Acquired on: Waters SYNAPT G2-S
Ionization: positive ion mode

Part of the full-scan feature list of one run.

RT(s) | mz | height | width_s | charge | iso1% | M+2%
732 | 381.092 | 3.0e2 | 9 | - | - | -
732 | 508.396 | 2.5e2 | 11 | - | - | -
732 | 173.075 | 2.5e2 | 35 | - | - | -
732 | 93.027 | 2.2e2 | 6 | - | - | -
732 | 469.361 | 1.8e2 | 11 | - | - | -
734 | 174.144 | 2.9e2 | 13 | - | - | -
734 | 785.310 | 2.2e2 | 11 | - | - | -
734 | 824.357 | 1.6e2 | 10 | - | - | -
734 | 191.088 | 1.5e2 | 8 | - | - | -
736 | 441.307 | 3.3e2 | 18 | - | - | -
736 | 271.190 | 3.1e2 | 6 | - | - | -
736 | 219.207 | 2.6e2 | 8 | - | - | -
736 | 193.140 | 2.2e2 | 28 | - | - | -
736 | 182.122 | 1.7e2 | 15 | - | - | -
737 | 236.166 | 3.6e2 | 24 | - | - | -
737 | 123.110 | 2.1e2 | 18 | - | - | -
738 | 669.647 | 3.4e2 | 15 | - | - | -
738 | 137.101 | 3.3e2 | 27 | - | - | -
738 | 791.584 | 3.3e2 | 8 | - | - | -
738 | 293.210 | 2.3e2 | 16 | - | - | -
738 | 371.186 | 2.1e2 | 16 | - | - | -
738 | 87.997 | 3.1e2 | 22 | - | - | -
738 | 312.326 | 2.4e2 | 14 | - | - | -
738 | 175.143 | 2.2e2 | 20 | - | - | -
738 | 522.605 | 1.8e2 | 5 | - | - | -
738 | 166.091 | 1.8e2 | 9 | - | - | -
738 | 366.144 | 1.5e2 | 6 | - | - | -
739 | 791.591 | 3.7e2 | 5 | - | - | -
739 | 199.176 | 3.6e2 | 19 | - | - | -
739 | 767.483 | 3.5e2 | 3 | - | - | -
739 | 197.125 | 2.8e2 | 17 | - | - | -
739 | 289.216 | 2.7e2 | 3 | - | - | -
739 | 386.404 | 2.3e2 | 5 | - | - | -
739 | 81.063 | 2.0e2 | 4 | - | - | -
739 | 672.479 | 1.7e2 | 3 | - | - | -
739 | 135.110 | 3.4e2 | 33 | - | - | -
739 | 693.553 | 2.3e2 | 15 | - | - | -
739 | 177.122 | 2.2e2 | 28 | - | - | -
739 | 178.129 | 1.8e2 | 24 | - | - | -
740 | 356.301 | 2.5e2 | 27 | - | - | -
741 | 641.465 | 3.5e2 | 5 | - | - | -
741 | 593.356 | 2.7e2 | 13 | - | - | -
741 | 313.161 | 2.5e2 | 6 | - | - | -
741 | 354.286 | 2.1e2 | 13 | - | - | -
741 | 113.064 | 1.8e2 | 19 | - | - | -
741 | 137.126 | 1.6e2 | 8 | - | - | -
741 | 83.053 | 1.5e2 | 12 | - | - | -
741 | 72.930 | 1.4e2 | 11 | - | - | -
743 | 237.182 | 3.8e2 | 19 | - | - | -
743 | 85.069 | 3.0e2 | 14 | - | - | -
743 | 249.182 | 2.7e2 | 18 | - | - | -
743 | 133.095 | 2.3e2 | 21 | - | - | -
743 | 152.076 | 2.2e2 | 26 | - | - | -
743 | 373.187 | 2.2e2 | 12 | - | - | -
743 | 332.331 | 1.9e2 | 11 | - | - | -
743 | 679.396 | 1.6e2 | 10 | - | - | -
745 | 597.437 | 4.1e2 | 11 | - | - | -
745 | 283.261 | 3.2e2 | 10 | - | - | -
745 | 166.129 | 2.6e2 | 12 | - | - | -
745 | 247.239 | 2.0e2 | 12 | - | - | -
745 | 205.192 | 1.8e2 | 12 | - | - | -
745 | 200.089 | 1.4e2 | 12 | - | - | -
749 | 503.317 | 3.9e2 | 8 | - | - | -
749 | 217.118 | 3.0e2 | 13 | - | - | -
749 | 705.527 | 2.4e2 | 22 | - | - | -
749 | 413.297 | 1.9e2 | 11 | - | - | -
749 | 215.887 | 1.6e2 | 12 | - | - | -
750 | 438.349 | 4.1e2 | 4 | - | - | -
750 | 181.117 | 3.7e2 | 20 | - | - | -
750 | 111.071 | 3.3e2 | 36 | - | - | -
750 | 326.218 | 2.9e2 | 32 | - | - | -
750 | 156.127 | 2.5e2 | 12 | - | - | -
750 | 550.641 | 1.8e2 | 5 | - | - | -
750 | 81.062 | 1.4e2 | 5 | - | - | -
750 | 207.155 | 1.4e2 | 10 | - | - | -
751 | 421.325 | 3.6e2 | 4 | - | - | -
751 | 365.208 | 2.3e2 | 9 | - | - | -
751 | 112.088 | 2.2e2 | 15 | - | - | -
751 | 261.129 | 1.7e2 | 14 | - | - | -
751 | 269.247 | 4.2e2 | 4 | - | - | -
751 | 639.425 | 3.6e2 | 5 | - | - | -
751 | 617.403 | 3.5e2 | 4 | - | - | -
751 | 105.063 | 2.8e2 | 16 | - | - | -
751 | 557.931 | 1.6e2 | 3 | - | - | -
752 | 663.461 | 3.2e2 | 16 | - | - | -
752 | 237.220 | 2.8e2 | 5 | - | - | -
752 | 595.888 | 3.7e2 | 4 | - | - | -
752 | 371.189 | 3.1e2 | 11 | - | - | -
752 | 312.327 | 3.0e2 | 8 | - | - | -
752 | 195.156 | 2.8e2 | 3 | - | - | -
752 | 691.515 | 2.7e2 | 8 | - | - | -
752 | 228.204 | 2.7e2 | 7 | - | - | -
752 | 137.958 | 2.2e2 | 9 | - | - | -
753 | 549.433 | 2.8e2 | 8 | - | - | -
753 | 427.288 | 2.4e2 | 36 | - | - | -
753 | 91.022 | 1.8e2 | 45 | - | - | -
753 | 87.997 | 3.8e2 | 4 | - | - | -
753 | 535.410 | 3.0e2 | 8 | - | - | -
753 | 414.310 | 2.8e2 | 12 | - | - | -
753 | 573.880 | 2.6e2 | 4 | - | - | -
753 | 573.413 | 2.6e2 | 6 | - | - | -
753 | 427.317 | 2.4e2 | 5 | - | - | -
753 | 321.242 | 2.3e2 | 6 | - | - | -
753 | 208.153 | 2.1e2 | 9 | - | - | -
753 | 702.516 | 2.0e2 | 3 | - | - | -
753 | 289.216 | 2.0e2 | 10 | - | - | -
753 | 522.609 | 1.8e2 | 6 | - | - | -
754 | 299.197 | 3.9e2 | 5 | - | - | -
754 | 393.328 | 3.3e2 | 4 | - | - | -
754 | 824.351 | 3.2e2 | 28 | - | - | -
754 | 349.298 | 2.7e2 | 4 | - | - | -
754 | 225.219 | 2.6e2 | 5 | - | - | -
754 | 529.388 | 2.5e2 | 14 | - | - | -
754 | 720.552 | 2.3e2 | 22 | - | - | -
755 | 195.119 | 4.3e2 | 45 | - | - | -
755 | 567.344 | 4.2e2 | 5 | - | - | -
755 | 615.463 | 3.8e2 | 4 | - | - | -
755 | 241.881 | 3.3e2 | 28 | - | - | -
755 | 614.476 | 2.8e2 | 8 | - | - | -
755 | 658.485 | 2.3e2 | 5 | - | - | -
755 | 370.320 | 2.2e2 | 5 | - | - | -
755 | 133.079 | 2.2e2 | 7 | - | - | -
755 | 193.120 | 2.0e2 | 4 | - | - | -
756 | 236.166 | 4.3e2 | 8 | - | - | -
756 | 823.353 | 3.5e2 | 8 | - | - | -
756 | 271.154 | 2.9e2 | 6 | - | - | -
756 | 161.091 | 2.8e2 | 5 | - | - | -
756 | 551.861 | 2.6e2 | 5 | - | - | -
756 | 523.318 | 2.6e2 | 6 | - | - | -
756 | 551.371 | 2.5e2 | 7 | - | - | -
756 | 479.278 | 2.2e2 | 6 | - | - | -
756 | 429.305 | 1.8e2 | 7 | - | - | -
756 | 495.253 | 1.8e2 | 8 | - | - | -
757 | 357.244 | 4.0e2 | 16 | - | - | -
757 | 705.532 | 3.6e2 | 9 | - | - | -
757 | 421.240 | 2.8e2 | 16 | - | - | -
757 | 350.257 | 2.0e2 | 9 | - | - | -
758 | 347.201 | 4.2e2 | 12 | - | - | -
758 | 295.203 | 3.3e2 | 16 | - | - | -
758 | 463.316 | 3.2e2 | 6 | - | - | -
758 | 225.109 | 2.5e2 | 19 | - | - | -
758 | 381.117 | 2.2e2 | 9 | - | - | -
758 | 91.047 | 2.1e2 | 8 | - | - | -
758 | 221.150 | 3.9e2 | 8 | - | - | -
758 | 171.144 | 3.6e2 | 74 | - | - | -
758 | 329.191 | 3.6e2 | 17 | - | - | -
758 | 293.209 | 3.1e2 | 8 | - | - | -
758 | 243.881 | 3.1e2 | 23 | - | - | -
758 | 354.287 | 2.9e2 | 15 | - | - | -
758 | 669.640 | 2.8e2 | 23 | - | - | -
758 | 952.618 | 2.5e2 | 6 | - | - | -
758 | 142.090 | 2.4e2 | 6 | - | - | -
758 | 123.110 | 1.7e2 | 8 | - | - | -
759 | 615.470 | 4.2e2 | 25 | - | - | -
759 | 435.258 | 3.7e2 | 3 | - | - | -
759 | 282.279 | 3.4e2 | 11 | - | - | -
759 | 237.218 | 2.3e2 | 18 | - | - | -
759 | 194.098 | 2.0e2 | 12 | - | - | -
759 | 203.101 | 2.0e2 | 8 | - | - | -
759 | 678.510 | 1.8e2 | 7 | - | - | -
760 | 114.085 | 3.0e2 | 35 | - | - | -
760 | 179.102 | 2.7e2 | 13 | - | - | -
760 | 125.088 | 2.1e2 | 8 | - | - | -
760 | 100.503 | 1.9e2 | 9 | - | - | -
762 | 139.117 | 4.3e2 | 9 | - | - | -
762 | 121.069 | 4.1e2 | 7 | - | - | -
762 | 729.514 | 3.7e2 | 17 | - | - | -
762 | 503.310 | 3.4e2 | 17 | - | - | -
762 | 133.094 | 2.5e2 | 11 | - | - | -
762 | 230.137 | 2.2e2 | 10 | - | - | -
762 | 591.365 | 2.2e2 | 8 | - | - | -
762 | 962.456 | 1.8e2 | 13 | - | - | -
762 | 172.128 | 1.4e2 | 9 | - | - | -
764 | 864.564 | 3.9e2 | 7 | - | - | -
764 | 550.644 | 3.5e2 | 18 | - | - | -
764 | 182.134 | 3.0e2 | 12 | - | - | -
764 | 213.108 | 2.1e2 | 33 | - | - | -
764 | 309.186 | 2.0e2 | 11 | - | - | -
765 | 273.166 | 3.4e2 | 14 | - | - | -
765 | 551.519 | 3.6e2 | 11 | - | - | -
765 | 399.331 | 3.6e2 | 9 | - | - | -
765 | 451.182 | 2.9e2 | 28 | - | - | -
765 | 271.093 | 2.5e2 | 11 | - | - | -
765 | 598.104 | 2.3e2 | 13 | - | - | -
767 | 282.278 | 3.2e2 | 18 | - | - | -
767 | 577.219 | 2.8e2 | 19 | - | - | -
767 | 664.475 | 2.8e2 | 12 | - | - | -
767 | 150.082 | 2.5e2 | 14 | - | - | -
767 | 245.148 | 2.4e2 | 21 | - | - | -
767 | 379.228 | 1.8e2 | 13 | - | - | -
769 | 369.357 | 4.1e2 | 22 | - | - | -
769 | 928.735 | 4.0e2 | 22 | 1 | 54 | -
769 | 760.603 | 4.0e2 | 17 | - | - | -
769 | 283.078 | 2.7e2 | 65 | - | - | -
769 | 162.072 | 2.6e2 | 11 | - | - | -
771 | 284.294 | 2.9e2 | 22 | - | - | -
771 | 701.433 | 2.9e2 | 46 | - | - | -
771 | 301.142 | 2.8e2 | 9 | - | - | -
771 | 249.182 | 2.7e2 | 36 | - | - | -
771 | 197.125 | 2.4e2 | 26 | - | - | -
